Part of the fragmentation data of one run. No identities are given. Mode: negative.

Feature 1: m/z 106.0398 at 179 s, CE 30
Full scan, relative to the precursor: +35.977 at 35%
	75.5784|2%
	77.2239|2%
	87.9429|2%
	106.0398|100%

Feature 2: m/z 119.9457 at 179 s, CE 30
	79.0290|100%
	117.5805|66%

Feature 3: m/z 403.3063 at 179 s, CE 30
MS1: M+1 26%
	217.6775|100%
	279.9791|45%

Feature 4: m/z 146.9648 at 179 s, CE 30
	70.9945|93%
	73.9659|98%
	87.3576|100%

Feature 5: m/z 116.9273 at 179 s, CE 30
	90.0082|4%
	99.9246|23%
	116.9271|100%

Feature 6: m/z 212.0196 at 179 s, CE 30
	92.0492|30%
	134.0269|6%
	136.0425|23%
	141.0003|29%
	146.0964|40%
	148.1121|100%
	156.0114|17%

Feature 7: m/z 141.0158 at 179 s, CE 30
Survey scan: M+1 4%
	104.3854|21%
	141.0195|100%

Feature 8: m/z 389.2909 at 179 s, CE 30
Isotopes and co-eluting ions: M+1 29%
	88.3340|18%
	122.6813|19%
	192.3952|19%
	194.6118|21%
	214.7376|41%
	214.7628|100%
	224.9335|18%
	249.5600|21%
	254.5835|20%
	259.0419|18%

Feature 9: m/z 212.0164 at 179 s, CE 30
	92.0493|29%
	134.0271|7%
	136.0427|22%
	141.0004|29%
	146.0965|49%
	148.1121|100%
	156.0114|22%

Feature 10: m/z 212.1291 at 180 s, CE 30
	92.0493|30%
	134.0268|6%
	136.0427|24%
	141.0004|31%
	146.0965|47%
	148.1121|100%
	156.0115|21%

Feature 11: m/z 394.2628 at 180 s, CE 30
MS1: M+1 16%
	93.7411|69%
	122.3528|67%
	137.9569|64%
	210.6704|90%
	218.4277|100%

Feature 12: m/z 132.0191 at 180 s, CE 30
	77.0130|100%
	91.0289|83%

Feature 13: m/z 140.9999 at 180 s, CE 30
	141.0193|87%
	141.0450|100%

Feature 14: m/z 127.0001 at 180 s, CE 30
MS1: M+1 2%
	72.4705|89%
	90.7614|93%
	100.6769|100%
	102.9091|88%

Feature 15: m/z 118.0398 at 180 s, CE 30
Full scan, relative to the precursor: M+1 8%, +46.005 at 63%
	75.0273|8%
	91.0289|35%
	100.9250|15%
	118.0399|100%

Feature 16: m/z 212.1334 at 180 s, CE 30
	92.0493|32%
	136.0427|25%
	141.0004|29%
	146.0965|48%
	148.1121|100%
	156.0115|20%

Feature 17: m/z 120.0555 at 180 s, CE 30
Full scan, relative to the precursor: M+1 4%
	120.0192|7%
	120.0555|100%

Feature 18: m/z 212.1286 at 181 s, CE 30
	92.0493|27%
	134.0267|6%
	136.0426|22%
	141.0005|28%
	146.0964|44%
	148.1121|100%
	156.0114|18%

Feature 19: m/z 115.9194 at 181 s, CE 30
	79.1593|9%
	89.0134|85%
	110.3268|10%
	115.9195|100%

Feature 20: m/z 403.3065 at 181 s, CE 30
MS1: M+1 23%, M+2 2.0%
	116.9709|17%
	123.0726|17%
	125.8269|14%
	141.1802|14%
	173.8454|15%
	403.3085|100%

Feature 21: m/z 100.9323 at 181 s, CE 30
	75.9459|1%
	81.9593|1%
	100.9323|100%

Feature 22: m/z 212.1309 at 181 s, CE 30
	92.0492|28%
	134.0269|5%
	136.0426|21%
	141.0004|29%
	146.0966|45%
	148.1122|100%
	156.0116|24%

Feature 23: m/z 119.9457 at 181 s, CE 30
	79.0293|100%
	94.8703|66%

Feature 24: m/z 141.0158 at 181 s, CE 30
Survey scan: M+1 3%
	85.5914|51%
	141.0197|100%

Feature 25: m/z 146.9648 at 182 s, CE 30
	83.5137|100%

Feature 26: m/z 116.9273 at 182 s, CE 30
	90.0085|2%
	99.9245|25%
	116.9271|100%

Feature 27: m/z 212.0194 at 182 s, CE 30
	92.0493|31%
	136.0427|20%
	141.0005|27%
	146.0964|44%
	148.1121|100%
	156.0115|21%

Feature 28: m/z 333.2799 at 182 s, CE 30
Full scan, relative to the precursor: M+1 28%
	289.2916|1%
	333.2800|100%

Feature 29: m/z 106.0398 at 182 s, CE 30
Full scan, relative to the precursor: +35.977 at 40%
	96.8045|2%
	98.0905|2%
	106.0399|100%

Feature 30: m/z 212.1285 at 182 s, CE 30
	92.0493|29%
	136.0427|24%
	141.0005|29%
	146.0964|41%
	148.1121|100%
	156.0114|21%

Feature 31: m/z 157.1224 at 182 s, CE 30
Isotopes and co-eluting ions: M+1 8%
	98.9380|30%
	113.9250|100%
	130.0401|10%
	157.1225|99%

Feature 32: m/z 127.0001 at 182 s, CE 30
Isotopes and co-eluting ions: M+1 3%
	75.6220|100%
	84.4312|81%
	109.6616|78%
	124.7937|76%

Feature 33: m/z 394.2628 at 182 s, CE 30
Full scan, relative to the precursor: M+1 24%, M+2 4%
	77.6692|28%
	96.1452|25%
	197.5783|26%
	218.4294|100%

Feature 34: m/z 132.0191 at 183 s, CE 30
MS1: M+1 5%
	77.0133|98%
	84.9817|26%
	91.0288|100%
	116.9183|24%

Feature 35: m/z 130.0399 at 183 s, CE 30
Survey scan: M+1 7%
	88.2234|9%
	89.0133|39%
	89.3065|10%
	130.0397|100%

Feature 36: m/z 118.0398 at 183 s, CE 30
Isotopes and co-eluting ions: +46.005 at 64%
	81.8844|8%
	91.0288|56%
	100.9247|13%
	118.0401|100%

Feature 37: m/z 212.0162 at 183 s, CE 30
	92.0493|29%
	136.0426|21%
	141.0006|30%
	146.0965|46%
	148.1121|100%
	156.0115|20%
	212.0123|8%

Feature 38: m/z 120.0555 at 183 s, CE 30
	104.0653|5%
	105.9934|5%
	120.0555|100%

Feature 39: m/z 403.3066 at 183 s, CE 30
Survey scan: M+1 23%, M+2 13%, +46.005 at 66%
	116.9718|15%
	128.4672|9%
	129.1964|9%
	149.7119|9%
	219.4497|18%
	403.3086|100%

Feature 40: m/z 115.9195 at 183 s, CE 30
	88.9874|9%
	89.0130|65%
	89.8914|9%
	90.9230|8%
	99.9249|17%
	115.9195|100%

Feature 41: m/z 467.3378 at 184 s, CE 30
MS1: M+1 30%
	77.0544|54%
	128.2556|56%
	134.9833|48%
	142.4795|63%
	220.7111|100%
	346.7474|55%

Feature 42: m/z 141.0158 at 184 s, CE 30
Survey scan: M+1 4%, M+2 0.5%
	97.2828|44%
	141.0188|100%

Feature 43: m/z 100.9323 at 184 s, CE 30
	99.9246|75%
	100.9324|100%

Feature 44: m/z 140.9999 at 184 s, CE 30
	71.3287|93%
	114.0085|100%

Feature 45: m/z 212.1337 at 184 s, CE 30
	92.0493|31%
	134.0267|6%
	136.0428|22%
	141.0003|29%
	146.0965|43%
	148.1121|100%
	156.0115|24%

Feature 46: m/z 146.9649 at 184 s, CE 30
	82.0006|85%
	82.0502|100%
	82.9714|84%
	94.9635|87%
	98.0953|98%
	103.8977|99%
	104.0625|88%
	105.8976|100%
	127.8877|94%
	134.1634|87%
	138.9486|91%

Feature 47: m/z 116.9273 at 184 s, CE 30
	90.0083|2%
	99.9245|21%
	116.9272|100%

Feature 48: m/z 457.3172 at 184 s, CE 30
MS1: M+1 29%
	70.1508|27%
	77.5715|28%
	104.4621|24%
	111.7008|23%
	111.9941|27%
	218.0575|100%
	253.0422|27%

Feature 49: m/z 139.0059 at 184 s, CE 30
	96.9588|100%
	139.0057|34%

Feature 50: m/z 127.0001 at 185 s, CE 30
	83.9646|80%
	87.0543|100%
	89.0201|77%

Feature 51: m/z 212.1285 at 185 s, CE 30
	92.0493|30%
	134.0271|6%
	136.0426|23%
	141.0005|30%
	146.0965|43%
	148.1122|100%
	156.0115|20%

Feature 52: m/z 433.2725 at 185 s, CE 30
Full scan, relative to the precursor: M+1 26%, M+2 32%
	127.0001|29%
	275.8207|7%
	283.2642|100%
	351.2521|51%
	365.2675|28%
	415.1935|9%

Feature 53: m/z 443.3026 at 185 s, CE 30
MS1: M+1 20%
	73.4394|74%
	80.3441|68%
	99.0078|77%
	220.7088|100%

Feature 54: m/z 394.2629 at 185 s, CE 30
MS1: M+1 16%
	72.6231|29%
	75.0123|27%
	214.3069|96%
	214.3306|100%
	221.2312|28%

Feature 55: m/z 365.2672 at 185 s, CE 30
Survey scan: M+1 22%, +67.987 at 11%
	283.2642|100%
	365.2670|24%

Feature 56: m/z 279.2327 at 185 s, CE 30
	92.9265|51%
	116.9711|100%
	201.0493|44%
	201.0898|45%
	250.2599|43%

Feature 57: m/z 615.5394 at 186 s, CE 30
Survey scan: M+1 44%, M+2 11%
	283.2643|100%

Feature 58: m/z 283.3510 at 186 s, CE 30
	283.1899|1%
	283.2048|1%
	283.2642|100%
	283.3226|1%
	283.3391|1%

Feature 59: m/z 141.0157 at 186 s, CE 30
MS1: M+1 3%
	72.6206|65%
	82.7376|72%
	97.9413|66%
	107.9851|80%
	123.5033|85%
	134.5177|73%
	141.0194|100%

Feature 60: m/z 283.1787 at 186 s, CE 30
	70.8141|100%

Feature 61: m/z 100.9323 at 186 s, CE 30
	99.9245|67%
	100.9323|100%

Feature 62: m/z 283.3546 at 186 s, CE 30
	283.1684|1%
	283.2642|100%
	283.3237|1%
	283.3390|1%

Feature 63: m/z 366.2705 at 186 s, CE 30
	283.2642|12%
	284.2677|100%
	366.2705|32%

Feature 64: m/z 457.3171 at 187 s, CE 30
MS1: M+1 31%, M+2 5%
	252.7626|88%
	301.2489|90%
	354.2355|100%
	419.4632|95%

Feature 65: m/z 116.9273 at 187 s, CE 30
	90.0084|2%
	99.9245|22%
	116.9272|100%

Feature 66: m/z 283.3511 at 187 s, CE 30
	70.8142|100%

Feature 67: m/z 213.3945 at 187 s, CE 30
	92.0493|25%
	93.0526|20%
	136.0423|17%
	137.0456|12%
	141.0008|16%
	142.0038|23%
	146.0965|17%
	147.1000|49%
	148.1125|30%
	149.1157|100%
	156.0111|7%
	157.0151|13%

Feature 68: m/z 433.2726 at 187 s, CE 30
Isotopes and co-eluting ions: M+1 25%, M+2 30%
	127.0004|50%
	220.1496|11%
	233.8014|9%
	250.0054|10%
	262.8663|10%
	283.2646|100%
	351.2530|43%
	365.2707|17%

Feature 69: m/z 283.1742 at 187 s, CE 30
	283.1887|1%
	283.2643|100%
	283.3224|1%
	283.3364|1%

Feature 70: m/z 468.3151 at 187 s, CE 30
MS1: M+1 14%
	283.2644|100%

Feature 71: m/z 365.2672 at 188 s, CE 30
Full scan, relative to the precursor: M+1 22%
	283.2643|100%
	365.2672|22%

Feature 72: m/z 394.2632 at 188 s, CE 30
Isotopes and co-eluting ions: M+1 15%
	80.0915|69%
	88.0032|78%
	97.1285|70%
	162.0124|70%
	165.0956|67%
	260.1516|70%
	304.2501|100%

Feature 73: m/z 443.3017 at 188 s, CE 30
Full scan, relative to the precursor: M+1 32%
	72.7456|52%
	186.7413|57%
	220.6852|100%
	274.5159|56%
	283.2638|66%

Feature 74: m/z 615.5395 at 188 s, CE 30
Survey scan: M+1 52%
	283.2643|100%

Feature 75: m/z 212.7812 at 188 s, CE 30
	92.0493|12%
	93.0527|15%
	136.0428|12%
	137.0463|9%
	141.0006|12%
	142.0040|18%
	147.0999|44%
	148.1116|9%
	149.1157|100%
	156.0114|9%
	157.0150|12%

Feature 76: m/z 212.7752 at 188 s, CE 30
	92.0493|15%
	93.0527|16%
	136.0433|13%
	137.0458|6%
	141.0005|11%
	142.0037|17%
	147.1000|42%
	148.1122|8%
	149.1156|100%
	156.0114|9%
	157.0149|11%

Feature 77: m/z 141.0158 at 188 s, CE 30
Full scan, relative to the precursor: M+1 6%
	75.0555|71%
	90.9071|73%
	114.0085|91%
	141.0192|100%

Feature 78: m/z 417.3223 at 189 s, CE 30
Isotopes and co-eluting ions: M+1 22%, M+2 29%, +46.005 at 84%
	99.2632|31%
	128.7507|29%
	157.0601|28%
	217.6605|100%
	237.2748|28%

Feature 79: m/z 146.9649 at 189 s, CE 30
	131.5676|90%
	140.8699|100%

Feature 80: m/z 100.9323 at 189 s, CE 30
	99.9246|69%
	100.9324|100%

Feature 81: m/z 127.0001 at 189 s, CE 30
	75.7695|95%
	77.7928|99%
	94.3651|100%

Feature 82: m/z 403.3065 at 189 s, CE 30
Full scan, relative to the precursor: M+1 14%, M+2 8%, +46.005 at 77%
	121.0090|100%
	128.0037|97%

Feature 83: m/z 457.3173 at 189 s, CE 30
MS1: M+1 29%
	95.1103|100%
	131.8438|98%
	220.8852|88%
	237.9387|91%
	282.2562|86%
	454.5568|81%

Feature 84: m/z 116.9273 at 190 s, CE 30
	90.0084|3%
	99.9245|22%
	116.9270|100%

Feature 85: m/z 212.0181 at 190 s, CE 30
	92.0493|33%
	134.0268|6%
	136.0428|24%
	141.0004|30%
	146.0965|45%
	148.1121|100%
	156.0116|20%

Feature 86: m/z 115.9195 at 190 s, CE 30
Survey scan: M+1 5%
	89.0132|84%
	99.9247|15%
	115.9194|100%

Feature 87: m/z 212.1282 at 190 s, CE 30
	92.0492|27%
	136.0428|21%
	141.0004|32%
	146.0965|48%
	148.1122|100%
	156.0116|22%
	212.1242|7%

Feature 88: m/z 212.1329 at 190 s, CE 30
	92.0493|31%
	134.0272|5%
	136.0428|23%
	141.0005|28%
	146.0965|43%
	148.1122|100%
	156.0114|19%

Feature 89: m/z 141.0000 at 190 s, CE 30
	78.6804|90%
	123.9522|100%

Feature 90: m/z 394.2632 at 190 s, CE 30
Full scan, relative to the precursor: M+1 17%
	204.9346|71%
	220.1635|94%
	220.1851|100%

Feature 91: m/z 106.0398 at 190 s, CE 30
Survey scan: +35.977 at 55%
	106.0399|100%

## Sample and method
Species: Homo sapiens
Instrument: Thermo Q Exactive HF hybrid Orbitrap
Sample: treatment: fatty acid supplementation; method: reversed phase C18, negative mode; time: 6 days; material: iPSC-derived cardiomyocytes; mass range: lowmz; genotype: HADHA mutant
Title: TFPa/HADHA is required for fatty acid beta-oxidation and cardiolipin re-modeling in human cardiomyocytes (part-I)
